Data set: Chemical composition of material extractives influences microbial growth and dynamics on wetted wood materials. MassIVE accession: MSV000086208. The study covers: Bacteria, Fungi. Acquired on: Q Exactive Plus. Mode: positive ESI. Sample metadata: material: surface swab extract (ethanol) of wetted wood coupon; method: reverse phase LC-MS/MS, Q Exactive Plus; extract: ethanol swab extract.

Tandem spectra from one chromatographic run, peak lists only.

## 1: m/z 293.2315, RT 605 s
157.049; 1000 | 129.018; 164 | 115.039; 238 | 101.060; 32 | 59.049; 52

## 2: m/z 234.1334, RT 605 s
218.110; 109 | 217.107; 1000 | 199.097; 116 | 189.022; 39 | 174.084; 32 | 173.081; 582 | 155.070; 381 | 111.044; 199 | 101.060; 50 | 100.112; 38 | 83.049; 30

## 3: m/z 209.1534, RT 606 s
209.154; 159 | 191.144; 49 | 184.795; 42 | 177.055; 79 | 161.865; 35 | 160.994; 36 | 149.060; 160 | 126.972; 55 | 125.986; 248 | 117.959; 52 | 105.033; 40 | 95.085; 37 | 85.963; 34 | 84.960; 1000 | 81.070; 43 | 80.002; 42 | 73.064; 42 | 59.049; 326 | 57.070; 33

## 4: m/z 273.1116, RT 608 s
255.066; 62 | 237.187; 32 | 227.070; 34 | 152.042; 36 | 151.039; 38 | 149.023; 119 | 138.063; 43 | 137.059; 1000 | 123.044; 32 | 107.049; 239

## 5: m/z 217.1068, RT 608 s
217.106; 759 | 199.097; 104 | 174.085; 34 | 173.081; 808 | 163.148; 34 | 156.074; 42 | 155.070; 1000 | 135.926; 38 | 121.101; 77 | 111.044; 554 | 101.060; 106 | 95.085; 43 | 85.065; 32 | 83.049; 262 | 81.070; 98 | 69.070; 72 | 67.054; 34 | 55.054; 37

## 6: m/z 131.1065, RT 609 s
127.979; 86 | 115.964; 332 | 113.964; 1000 | 112.966; 39 | 89.060; 53 | 88.004; 203 | 87.004; 83 | 78.999; 127 | 77.999; 108 | 75.026; 56 | 73.065; 41 | 72.937; 61 | 68.993; 33

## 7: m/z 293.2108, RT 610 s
293.212; 105 | 171.139; 31 | 157.049; 1000 | 139.002; 39 | 129.018; 197 | 115.039; 250 | 111.008; 38 | 95.086; 43 | 95.049; 37

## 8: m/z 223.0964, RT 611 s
182.962; 49 | 180.025; 41 | 177.054; 82 | 159.946; 40 | 155.974; 31 | 150.027; 47 | 149.023; 1000 | 141.958; 308 | 140.961; 83 | 138.972; 46 | 137.964; 123 | 113.963; 291 | 97.969; 125 | 96.972; 50 | 73.065; 34

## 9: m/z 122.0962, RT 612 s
122.096; 702 | 95.049; 47 | 88.023; 49 | 81.069; 39 | 79.018; 429 | 77.020; 56 | 70.013; 1000 | 61.007; 765 | 56.965; 370

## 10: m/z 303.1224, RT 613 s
286.219; 396 | 168.074; 95 | 167.070; 629 | 161.059; 217 | 151.039; 39 | 149.059; 41 | 133.065; 95 | 124.047; 88 | 123.044; 1000 | 121.065; 109 | 111.117; 32 | 107.049; 232 | 75.026; 113

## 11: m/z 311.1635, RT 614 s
293.152; 51 | 205.122; 148 | 185.096; 227 | 161.096; 124 | 159.080; 274 | 157.101; 35 | 157.064; 69 | 148.084; 30 | 147.080; 515 | 136.047; 47 | 135.044; 1000 | 133.065; 43 | 123.044; 155 | 121.065; 262 | 107.049; 788 | 91.054; 45

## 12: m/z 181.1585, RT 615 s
141.983; 79 | 141.959; 289 | 127.979; 68 | 127.015; 48 | 113.964; 1000 | 100.957; 154 | 98.984; 121 | 97.969; 326 | 95.085; 64 | 95.049; 56 | 72.937; 107

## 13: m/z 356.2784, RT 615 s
250.189; 55 | 249.185; 920 | 177.863; 32 | 177.091; 521 | 176.119; 417 | 175.112; 41 | 161.096; 1000 | 147.080; 37 | 133.065; 48 | 122.050; 35 | 118.077; 207 | 107.049; 71 | 75.026; 127

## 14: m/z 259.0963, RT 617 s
249.058; 31 | 231.047; 43 | 173.049; 40 | 169.048; 195 | 168.040; 38 | 153.055; 99 | 113.060; 259 | 107.049; 1000

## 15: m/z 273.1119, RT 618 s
163.075; 342 | 149.060; 73 | 138.063; 44 | 137.060; 922 | 135.080; 34 | 124.047; 38 | 123.044; 1000

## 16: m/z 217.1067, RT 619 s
217.105; 1000 | 201.119; 25 | 199.170; 44 | 199.097; 49 | 191.089; 27 | 174.084; 24 | 174.044; 103 | 173.081; 607 | 165.038; 98 | 163.148; 95 | 155.070; 740 | 135.926; 28 | 135.044; 33 | 133.930; 23 | 133.099; 23 | 121.101; 39 | 112.048; 28 | 111.117; 39 | 111.044; 463 | 107.085; 24 | 101.059; 56 | 97.101; 25 | 95.085; 28 | 91.054; 24 | 83.085; 25 | 83.049; 212 | 81.070; 28 | 69.070; 137 | 67.054; 24 | 55.054; 29

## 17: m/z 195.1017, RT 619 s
163.076; 60 | 127.979; 69 | 113.964; 1000 | 113.941; 44 | 112.967; 141 | 89.060; 111 | 72.937; 146 | 71.940; 36

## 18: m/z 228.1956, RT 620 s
193.159; 200 | 186.221; 106 | 175.148; 510 | 163.940; 90 | 151.148; 62 | 149.133; 66 | 149.059; 91 | 147.117; 63 | 145.954; 383 | 145.930; 196 | 135.116; 71 | 133.101; 245 | 123.116; 192 | 123.080; 79 | 121.101; 72 | 119.975; 313 | 119.086; 116 | 117.960; 76 | 116.951; 230 | 111.080; 96 | 109.101; 593 | 107.085; 90 | 101.965; 480 | 100.957; 90 | 97.101; 171 | 97.065; 61 | 95.085; 1000 | 93.070; 59 | 91.054; 77 | 85.064; 100 | 83.085; 304 | 81.070; 389 | 69.070; 101 | 67.054; 305 | 57.070; 109 | 55.054; 104

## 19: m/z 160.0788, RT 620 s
136.043; 99 | 133.064; 159 | 131.049; 839 | 121.004; 70 | 118.032; 1000 | 114.091; 100 | 103.054; 339 | 99.081; 77 | 92.052; 525 | 75.026; 751 | 74.041; 94

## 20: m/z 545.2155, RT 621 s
271.096; 120 | 161.060; 63 | 138.063; 101 | 137.060; 1000 | 123.044; 83 | 107.049; 171

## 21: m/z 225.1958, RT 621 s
225.196; 1000 | 182.029; 27 | 173.025; 175 | 164.019; 359 | 161.969; 17 | 159.946; 19 | 150.027; 61 | 149.024; 19 | 143.959; 264 | 143.118; 65 | 142.961; 59 | 141.958; 278 | 140.995; 28 | 139.988; 65 | 138.964; 23 | 137.964; 58 | 137.060; 31 | 127.975; 14 | 123.044; 18 | 121.101; 16 | 117.980; 126 | 116.972; 29 | 115.964; 78 | 114.963; 19 | 114.956; 92 | 113.964; 237 | 107.086; 21 | 100.112; 390 | 99.969; 364 | 98.962; 113 | 97.969; 151 | 95.086; 15 | 83.085; 15 | 74.068; 15 | 73.065; 111 | 72.937; 19

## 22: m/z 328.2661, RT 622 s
304.229; 77 | 293.153; 49 | 286.219; 126 | 205.123; 103 | 185.096; 145 | 161.096; 61 | 159.080; 192 | 147.080; 88 | 135.044; 515 | 133.065; 67 | 123.044; 90 | 121.065; 144 | 117.073; 119 | 107.049; 383 | 98.984; 172 | 93.036; 55 | 75.026; 1000

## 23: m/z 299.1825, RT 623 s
299.182; 381 | 134.068; 105 | 133.065; 173 | 108.052; 81 | 107.049; 1000

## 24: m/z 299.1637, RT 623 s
134.068; 83 | 133.065; 131 | 108.052; 60 | 107.049; 1000

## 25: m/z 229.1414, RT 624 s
229.141; 1000 | 177.057; 126 | 176.049; 130 | 136.917; 74 | 136.906; 66 | 133.064; 157 | 109.101; 118 | 107.049; 131 | 103.961; 82 | 101.964; 130 | 95.085; 83 | 94.880; 63 | 58.985; 52 | 58.026; 54 | 57.070; 58 | 57.056; 58 | 56.020; 58 | 53.967; 55 | 52.905; 68

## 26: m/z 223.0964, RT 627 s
182.962; 44 | 177.054; 76 | 159.946; 44 | 150.027; 60 | 149.023; 1000 | 141.958; 493 | 140.961; 73 | 137.964; 121 | 113.964; 430 | 97.969; 200 | 96.972; 34 | 72.937; 46

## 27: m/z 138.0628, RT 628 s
138.063; 923 | 113.964; 234 | 112.844; 42 | 111.044; 284 | 110.068; 195 | 109.065; 1000 | 95.085; 63 | 95.049; 82 | 94.041; 43 | 93.033; 69 | 81.070; 254 | 79.054; 300 | 69.028; 32 | 65.039; 72 | 63.976; 33 | 56.965; 92

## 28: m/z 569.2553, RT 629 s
307.838; 56 | 259.096; 73 | 233.158; 69 | 197.793; 51 | 161.096; 53 | 161.060; 54 | 137.060; 1000 | 133.065; 66 | 123.044; 193 | 107.049; 566 | 96.948; 48 | 59.002; 46

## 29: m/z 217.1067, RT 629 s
217.106; 924 | 205.990; 167 | 200.100; 34 | 199.096; 62 | 174.085; 43 | 173.081; 833 | 165.009; 46 | 155.070; 1000 | 147.044; 428 | 135.926; 49 | 129.054; 36 | 123.848; 32 | 121.101; 37 | 113.964; 65 | 111.117; 61 | 111.044; 563 | 107.049; 132 | 101.060; 123 | 94.041; 37 | 89.059; 37 | 83.049; 274 | 69.070; 158 | 55.054; 50

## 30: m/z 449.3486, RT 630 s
397.209; 73 | 376.260; 219 | 325.012; 107 | 277.187; 66 | 262.982; 58 | 245.775; 57 | 196.850; 53 | 136.886; 50 | 97.128; 52 | 80.043; 52 | 74.096; 1000 | 73.887; 46

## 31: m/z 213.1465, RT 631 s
213.146; 164 | 173.172; 49 | 172.169; 1000 | 171.099; 38 | 154.966; 54 | 149.133; 32 | 139.002; 43 | 135.117; 49 | 131.930; 437 | 113.963; 33 | 113.940; 31 | 95.085; 89 | 94.065; 204 | 93.070; 31 | 90.903; 34 | 81.070; 52

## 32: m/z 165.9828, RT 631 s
160.833; 33 | 149.024; 44 | 143.968; 40 | 142.967; 454 | 125.964; 133 | 124.956; 395 | 111.020; 81 | 95.086; 34 | 87.044; 39 | 84.959; 377 | 73.065; 1000 | 59.049; 370

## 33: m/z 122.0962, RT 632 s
122.096; 1000 | 106.992; 20 | 95.049; 59 | 86.025; 23 | 81.070; 34 | 79.054; 18 | 79.018; 136 | 77.020; 25 | 70.013; 499 | 61.007; 465 | 56.965; 199

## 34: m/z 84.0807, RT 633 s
84.081; 1000 | 56.050; 188 | 51.073; 152

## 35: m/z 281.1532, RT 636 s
239.088; 60 | 187.112; 391 | 161.096; 83 | 151.028; 78 | 150.027; 391 | 149.023; 882 | 147.080; 393 | 145.065; 63 | 134.068; 31 | 133.065; 742 | 121.065; 61 | 107.049; 1000 | 59.049; 32 | 57.070; 58

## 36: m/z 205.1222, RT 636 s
175.111; 52 | 150.027; 35 | 149.023; 1000 | 147.080; 675 | 133.065; 123 | 119.086; 34 | 113.964; 213 | 107.049; 164 | 99.080; 32 | 87.044; 42 | 57.070; 53

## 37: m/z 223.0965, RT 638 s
213.055; 35 | 182.962; 107 | 177.055; 86 | 159.969; 56 | 159.946; 67 | 156.983; 37 | 150.027; 52 | 149.023; 1000 | 141.959; 970 | 140.962; 179 | 138.972; 58 | 137.964; 195 | 127.979; 57 | 113.964; 918 | 112.967; 58 | 97.969; 405 | 96.972; 90 | 73.065; 41 | 72.937; 89 | 56.942; 34

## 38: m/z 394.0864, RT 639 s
377.264; 379 | 376.259; 1000 | 353.084; 311 | 265.052; 330 | 247.042; 135 | 196.219; 65 | 118.032; 287 | 75.026; 122 | 52.900; 46

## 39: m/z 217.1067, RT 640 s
217.105; 896 | 203.015; 48 | 199.097; 89 | 173.081; 884 | 155.070; 1000 | 135.926; 62 | 133.928; 41 | 111.117; 50 | 111.044; 509 | 107.049; 540 | 101.060; 107 | 83.049; 159 | 69.070; 104

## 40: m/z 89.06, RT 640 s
72.081; 348 | 72.044; 957 | 70.065; 1000 | 63.974; 192
